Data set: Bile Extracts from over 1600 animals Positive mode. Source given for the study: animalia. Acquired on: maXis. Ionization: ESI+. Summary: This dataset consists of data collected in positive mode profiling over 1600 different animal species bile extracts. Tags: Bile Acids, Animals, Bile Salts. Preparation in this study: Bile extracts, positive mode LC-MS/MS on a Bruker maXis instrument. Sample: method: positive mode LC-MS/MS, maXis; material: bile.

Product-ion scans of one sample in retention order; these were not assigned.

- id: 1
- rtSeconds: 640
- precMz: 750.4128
135.0077=10
158.9689=4
184.0724=7
202.9902=2
216.9294=3
226.9526=6
270.9754=9
616.5714=4
655.3156=2
693.3549=4
694.3672=2
709.2338=5
709.3820=100
710.2386=4
710.3802=47
711.3790=55
712.3788=17
713.3774=3

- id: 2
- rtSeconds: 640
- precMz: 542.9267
132.9905=6
134.0209=6
135.0042=100
158.9676=8
176.0318=5
200.9095=10
200.9513=50
202.9583=8
202.9894=5
204.0640=13
226.9525=9
257.2734=5
270.9782=40
272.9435=5
284.2710=5
338.9518=5
540.5430=5

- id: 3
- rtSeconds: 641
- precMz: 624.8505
135.0076=11
158.9653=31
200.9504=6
216.9219=21
218.9098=6
218.9292=8
226.9117=6
226.9521=59
252.9603=6
270.9828=5
286.9524=4
330.0078=5
350.1305=5
413.9781=4
415.9651=5
421.2242=4
422.2303=5
422.9612=4
475.9573=5
477.9933=13
539.9826=6
540.0220=18
541.0045=6
621.8918=7
621.9415=10
622.0269=100
623.0447=24

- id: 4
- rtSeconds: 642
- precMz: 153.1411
96.0817=11
119.0141=3
125.1105=9
151.1281=3
153.1412=100

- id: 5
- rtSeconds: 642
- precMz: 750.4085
135.0047=13
158.9625=6
167.0472=2
167.0654=2
176.0507=3
184.0760=11
200.9470=3
216.9201=8
226.9463=6
244.9784=3
270.9778=29
271.9820=4
272.9783=3
327.2225=3
342.0335=3
344.8692=2
377.9008=2
421.2155=3
616.5643=8
617.5497=2
653.3192=2
694.3844=3
709.2495=8
709.3777=100
710.2286=3
710.2722=3
710.3825=43
711.2224=6
711.3005=10
711.3809=45
712.2675=4
712.3427=9
712.3868=7
713.3868=4
750.4084=5

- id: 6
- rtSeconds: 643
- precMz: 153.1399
96.0538=3
96.0843=8
111.0911=10
112.1047=5
125.1127=12
153.1393=100

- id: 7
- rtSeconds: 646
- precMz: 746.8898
134.0170=5
135.0063=29
158.9681=16
184.0747=24
200.9568=67
226.9539=36
239.0508=4
268.9707=6
269.9991=8
270.9772=100
271.9795=5
294.9305=7
336.9310=9
341.0197=5
342.0406=6
362.9254=5
406.9664=11
474.9489=5
693.3367=5
709.1273=4
709.3150=8
709.3779=35
710.3580=7
710.4011=9

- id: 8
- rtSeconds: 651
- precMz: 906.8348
135.0064=2
146.9825=5
158.9670=8
162.0519=2
176.0348=2
200.9535=4
226.9010=5
226.9531=100
227.9588=6
228.9570=3
270.9800=7
294.9408=15
298.0172=5
362.8579=4
362.9266=27
363.9345=4
380.9591=2
392.9962=2
430.9178=31
431.9034=2
437.1497=3
464.8928=2
476.9225=3
498.9109=12
570.9780=2
712.4985=3
770.8548=2
773.5511=2

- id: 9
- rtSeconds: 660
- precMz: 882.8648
132.9852=5
135.0040=14
158.9615=8
200.9516=20
216.9176=6
226.9491=49
245.9894=4
268.9527=7
270.9215=5
270.9761=100
271.9814=6
294.9087=5
298.0250=6
336.9323=10
337.9695=5
338.9626=5
362.9347=14
378.9565=5
404.8738=6
406.9475=21
407.9477=8
430.8984=10
472.8719=5
474.9203=8
540.8765=5
542.9323=5
628.5318=6
816.5326=6

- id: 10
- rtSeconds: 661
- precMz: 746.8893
135.0023=31
184.0743=28
200.9526=37
202.9905=8
226.9443=20
227.9579=6
269.9938=7
270.8836=5
270.9773=100
271.9590=6
272.9848=5
274.9555=5
336.8409=5
336.9254=11
338.9642=5
343.2062=6
362.8666=5
362.9284=12
405.0152=4
406.9690=7
465.3620=6
474.9458=5
492.3269=4
543.0332=6

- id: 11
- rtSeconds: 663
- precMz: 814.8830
134.0201=5
134.9795=7
135.0055=28
154.1480=5
158.9712=8
184.0475=11
184.0770=43
185.0754=6
192.0142=5
200.0012=5
200.9480=19
202.9954=9
226.9506=43
259.0426=5
269.9979=11
270.9796=100
271.9804=7
272.9777=7
336.8680=6
336.9384=16
338.9117=5
362.9236=13
372.1649=5
404.9099=7
408.9965=5
474.9433=9
627.5031=5
770.4681=5

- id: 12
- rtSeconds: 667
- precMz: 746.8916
135.0053=45
158.9654=14
184.0721=24
190.0080=5
200.9525=59
226.9497=35
241.0739=6
247.0209=6
252.8625=4
268.9611=8
269.9898=12
270.9267=5
270.9784=100
271.9841=11
272.9832=6
314.9966=5
336.8932=12
336.9319=18
336.9983=5
338.9154=5
338.9707=12
341.0060=4
341.1964=5
342.0505=6
406.9546=9
410.9683=5
421.2294=6

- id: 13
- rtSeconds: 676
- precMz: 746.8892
134.0217=6
135.0040=44
158.9746=5
162.0533=6
184.0775=27
185.0774=4
200.9533=45
202.9908=4
226.9508=38
268.9594=12
269.9981=6
270.9780=100
271.9808=8
272.9518=6
272.9805=7
294.9266=5
297.0026=4
336.9274=14
338.9550=5
381.0079=4
404.9224=9
406.9461=10
430.9205=4
447.8797=5
474.9615=5
547.0207=4
638.7975=4
709.3665=6

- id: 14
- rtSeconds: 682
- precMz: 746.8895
132.9803=6
134.9747=6
135.0038=36
158.9655=21
184.0744=33
200.9524=38
202.9905=10
210.0389=4
226.9064=5
226.9522=36
243.9441=4
268.9515=4
269.9934=6
270.9796=100
271.9861=10
278.9723=4
322.8833=4
336.9315=6
342.9779=4
362.9218=14
404.9111=5
406.9285=8
409.1120=4
464.3947=4
474.9345=6
475.9295=4
681.0272=4

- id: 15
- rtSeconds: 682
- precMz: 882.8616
135.0066=37
146.9859=6
158.9618=20
200.9542=21
226.9176=7
226.9509=67
227.9622=7
268.9643=5
269.9928=9
270.8928=6
270.9793=100
271.9701=6
294.9340=7
298.0275=5
309.8988=5
312.9976=5
336.8539=6
352.8983=8
362.9296=8
369.1976=8
404.9185=10
406.9479=26
437.1776=6
472.9073=7
474.9047=11
474.9411=20
475.9170=6
627.4077=5
811.5989=7

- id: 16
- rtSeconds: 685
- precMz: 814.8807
134.9989=50
136.0121=8
150.1131=5
153.1405=6
158.9615=11
160.0306=5
162.0264=5
162.0495=6
184.0723=33
200.9529=18
226.9484=49
227.9445=5
255.9912=5
268.9652=7
269.9842=8
270.9086=5
270.9766=100
271.9484=5
294.9334=6
298.0144=5
336.9297=9
338.9680=13
362.9417=5
406.9530=6
407.0090=7
421.2310=7
474.9403=5
524.9547=5
605.5253=5
747.8801=5
812.5645=5

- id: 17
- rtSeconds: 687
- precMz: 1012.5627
146.9832=12
158.9212=6
158.9392=7
158.9692=33
200.9585=14
226.9529=100
227.9497=6
270.0022=7
270.9788=15
294.9320=7
336.9086=9
362.9343=7
399.9514=5
404.9154=5
430.9043=6
431.8960=6
469.2913=5
472.9017=8
625.5131=11
670.5372=5
670.6006=10
671.6177=7
749.4275=8
749.5209=12
808.5163=13
808.5864=41
809.5863=23
810.5496=5
810.6318=5

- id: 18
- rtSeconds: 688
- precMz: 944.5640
134.9872=5
135.0069=9
146.9821=33
158.9645=26
176.0770=5
200.9498=8
226.9505=100
250.1823=4
270.9765=19
294.9299=20
304.9707=4
315.0184=5
352.8144=5
362.9287=10
365.0012=4
366.9028=4
397.0059=4
402.9662=5
430.8320=4
603.5063=8
625.5005=14
626.5134=8
670.6031=16
671.6213=8
749.5102=14
750.5080=13
751.5358=6
808.5687=21
809.4617=5
809.5897=16
809.6542=7
809.7130=4
810.5458=6
810.5957=7
811.5665=5
881.7692=5

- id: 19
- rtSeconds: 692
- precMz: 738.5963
134.9992=10
158.9640=11
167.0558=6
216.9234=6
226.9064=8
226.9519=41
228.9482=5
270.9795=16
312.0413=6
315.0033=5
328.9034=5
362.9349=11
670.4689=8
670.6053=100
671.6161=50
672.6240=15
673.3492=5
674.6147=5

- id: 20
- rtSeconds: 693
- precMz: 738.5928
158.9674=14
200.9511=7
226.9499=35
270.9882=10
300.9567=6
327.2191=7
330.2200=6
362.9255=12
430.8899=7
604.9553=6
670.4729=11
670.6131=100
671.4043=6
671.5424=10
671.6200=40
672.6171=18

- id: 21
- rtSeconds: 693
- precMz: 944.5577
135.0048=10
146.9856=19
158.9397=7
158.9643=73
159.0414=6
172.0501=6
200.9537=18
204.9120=6
226.9519=100
227.9633=7
270.9795=18
294.9500=8
335.0899=6
336.9025=8
336.9277=18
358.0114=6
362.9242=18
388.9387=6
404.9023=7
430.9026=13
473.9522=7
498.8996=7
603.5302=7
613.5356=6
625.5032=26
626.5300=10
670.6086=12
671.6187=11
749.5165=22
750.5601=8
752.5030=7
808.4745=9
808.5739=43
809.5971=21
810.5620=13
810.5946=12

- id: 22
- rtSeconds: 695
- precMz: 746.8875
134.0218=5
135.0043=42
158.9731=7
160.0363=7
176.0681=5
184.0704=35
189.0518=4
200.9490=18
202.9895=20
226.9448=21
243.9443=6
269.9929=11
270.9728=100
271.9804=10
294.9402=6
336.8851=4
336.9237=13
338.9445=7
362.9234=5
406.9540=8
430.9162=4
472.8809=7
474.9584=4

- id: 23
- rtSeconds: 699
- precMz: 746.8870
135.0051=43
158.9689=4
162.0564=4
184.0536=15
184.0751=28
200.9505=18
204.0754=4
226.9436=25
268.9263=6
268.9698=8
269.9720=6
269.9999=10
270.9755=100
271.9744=5
289.1514=4
326.8705=4
336.9217=15
338.9564=6
342.0504=5
404.9141=5
405.9442=4
406.9071=4
406.9487=12
409.9758=5
421.2367=4
474.9382=5
475.0057=4
477.0258=4
674.6680=4

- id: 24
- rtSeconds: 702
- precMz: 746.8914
135.0031=47
158.9690=11
159.9655=4
184.0745=30
200.9542=34
202.9909=14
226.9535=36
238.9158=5
270.0026=10
270.9793=100
271.9815=8
310.9639=6
324.8766=5
336.9235=7
338.9642=5
340.9608=6
341.2082=9
360.9502=5
362.9401=5
390.9044=5
404.8880=5
406.9353=9
421.2359=4
709.4034=4

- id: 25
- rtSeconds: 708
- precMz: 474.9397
134.9479=5
134.9705=14
135.0031=100
158.0311=6
202.9901=7
204.0270=5
204.0654=5
270.9742=16
473.3408=6

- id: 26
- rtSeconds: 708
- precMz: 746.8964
134.0229=6
135.0053=52
158.9691=15
162.9980=5
176.0607=5
184.0338=5
184.0759=32
198.0580=5
200.9512=35
201.9543=8
202.9906=14
226.9492=34
228.9521=6
238.9159=5
268.9559=8
269.9836=11
270.9072=6
270.9751=100
299.0328=5
336.9048=11
336.9272=10
339.1685=7
542.8763=5

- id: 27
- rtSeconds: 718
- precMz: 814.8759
135.0020=21
146.9803=14
158.9687=9
184.0730=29
200.9523=14
202.9906=12
226.8902=5
226.9178=7
226.9541=30
227.9562=5
268.9789=5
269.9954=5
270.9766=100
271.9620=6
272.9816=7
273.1876=5
304.9550=4
362.9226=10
364.9777=6
379.7521=4
406.9309=9
447.8311=4
474.9252=10
606.5687=5
628.5315=4
629.5507=4
751.5118=6
752.5158=6
753.5807=4
811.5807=4

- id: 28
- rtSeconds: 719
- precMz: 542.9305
132.9740=4
134.0189=4
135.0046=100
137.0082=4
158.9689=9
162.0569=6
200.9223=5
200.9505=15
203.0587=4
256.2658=9
270.0028=5
270.9376=5
270.9802=13
294.9386=4
337.0118=4
495.0315=4

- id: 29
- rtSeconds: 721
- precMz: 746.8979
134.0208=6
135.0073=49
158.9663=18
172.0383=5
183.9997=5
184.0753=30
200.9070=8
200.9546=38
202.9954=9
226.9556=49
269.9957=11
270.8840=9
270.9781=100
271.9870=5
272.9700=6
273.9972=5
336.9124=15
340.9650=8
366.9673=5
404.9048=6
406.9525=8
407.9460=6
411.0075=6
677.1641=5

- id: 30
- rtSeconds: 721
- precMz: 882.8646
135.0056=29
146.9813=11
158.9680=27
200.9542=26
226.9521=75
270.0077=6
270.9783=100
271.9807=11
294.9320=6
306.8681=6
312.0531=5
317.2634=9
336.9024=6
336.9266=12
338.9615=11
341.0032=5
362.9283=20
363.9025=6
404.9038=16
406.9471=15
430.9195=10
437.1549=7
474.8670=7
474.9390=18
475.9519=6
606.5612=5
738.0198=7
796.5399=9
811.5932=10

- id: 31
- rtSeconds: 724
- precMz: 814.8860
95.0899=6
135.0028=41
146.9796=12
158.9709=8
184.0167=5
184.0748=100
185.0872=6
200.9550=27
224.2164=6
226.9526=51
249.8913=6
270.8973=9
270.9794=75
294.9258=11
315.0099=6
336.9302=9
338.9704=7
340.9503=6
362.8984=8
362.9267=6
398.8174=6
404.9048=8
406.0689=6
406.8946=7
406.9548=8
430.8940=6
464.9459=6
474.9350=7
606.5302=7
627.5413=7
628.5299=11
630.5407=6
752.5197=7
753.5248=7
812.5137=6
812.5886=7

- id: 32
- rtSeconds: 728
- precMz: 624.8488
134.9880=3
135.0049=11
158.9613=18
159.9683=5
180.9831=4
192.8937=4
200.9561=14
216.9267=31
218.9126=4
218.9324=6
226.9527=26
268.9425=3
285.9272=5
287.9623=4
294.9340=3
353.9578=3
393.9688=11
395.9694=3
413.9833=8
415.9720=5
421.2221=6
455.9632=3
477.9828=4
539.9874=10
541.0193=8
558.0211=6
621.8873=8
621.9385=13
622.0317=100
623.0037=17
623.0320=24

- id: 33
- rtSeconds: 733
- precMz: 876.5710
146.9377=7
146.9840=100
158.9654=15
200.9543=23
226.9530=56
286.9912=7
294.9366=9
336.9280=24
362.9236=12
404.9152=11
430.9079=22
472.9023=9
498.9015=9
540.8859=7
603.5273=13
605.5555=13
606.5504=5
625.5182=38
626.5137=17
626.5731=7
627.5312=29
628.5217=13
749.5059=32
750.5124=18
751.5234=48
752.5300=15
806.5040=10
807.5081=5
808.4611=8
808.5846=83
809.5058=10
809.5905=33
809.6616=7
810.5982=80
811.6049=28
812.6210=6

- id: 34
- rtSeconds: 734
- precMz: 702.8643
158.9654=23
226.9512=100
227.9554=4
294.9400=4
362.9245=11
430.9113=6

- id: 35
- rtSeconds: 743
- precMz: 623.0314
204.9707=5
269.9351=7
287.9393=6
289.9424=10
290.9317=9
291.9381=6
329.9470=6
331.9486=13
333.9449=6
351.9548=5
352.9338=6
353.9551=7
354.9493=4
371.9656=4
373.9545=4
391.9718=6
393.9744=20
395.9487=5
413.9734=21
414.9521=6
415.9696=18
416.9590=8
455.9784=14
457.9673=7
475.9879=20
476.9849=5
477.9859=36
478.9687=4
496.0039=4
539.7977=5
540.0026=100
541.0048=15
557.8498=4
558.0164=32
559.0286=5
623.0295=95

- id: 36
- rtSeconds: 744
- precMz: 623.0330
125.9950=4
245.9384=4
246.9184=5
248.9732=4
267.9378=5
269.9145=4
269.9412=8
274.9315=4
287.9441=5
289.9447=11
290.9203=6
291.9414=5
331.9526=13
336.9429=4
351.9617=14
352.9386=5
353.9606=6
373.9642=4
391.9759=4
393.9705=20
395.9722=5
413.9753=10
414.9808=4
415.9674=13
455.9928=20
475.9915=28
477.9834=33
478.9854=7
493.9993=4
540.0048=100
541.0056=9
542.0073=5
557.9147=4
558.0199=27
559.0237=6
623.0267=84

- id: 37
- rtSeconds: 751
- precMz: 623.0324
125.9955=5
269.9318=5
274.9283=5
287.9418=5
289.9401=9
290.9355=6
291.9364=5
309.9519=3
329.9615=6
331.9501=16
333.9556=4
351.9630=8
352.9400=3
353.9551=3
373.9542=5
393.9698=25
395.9721=7
411.9829=4
413.9790=18
415.9704=16
416.9596=4
455.9836=21
457.9874=8
475.9951=28
476.9970=5
477.9894=44
478.9926=5
494.0106=4
540.0065=100
541.0053=13
558.0194=33
559.0128=5
602.0262=4
623.0321=86

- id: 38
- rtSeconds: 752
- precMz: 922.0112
301.1406=15
577.6475=4
622.0350=5
623.0065=4
669.8719=4
905.0010=6
908.5145=4
922.0178=100

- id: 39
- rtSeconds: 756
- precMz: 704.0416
457.4724=5
539.4169=5
603.0187=5
622.0023=8
643.9298=12
644.0078=100
644.9905=14
645.0228=19

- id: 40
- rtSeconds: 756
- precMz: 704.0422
161.9910=5
168.9526=8
253.8890=5
270.9784=5
352.7758=5
452.0366=5
536.2158=6
536.7928=5
560.1241=6
575.5005=5
602.0049=6
602.9772=5
622.0372=10
643.8501=6
644.0085=100
644.9470=9
645.0186=21
646.0061=5
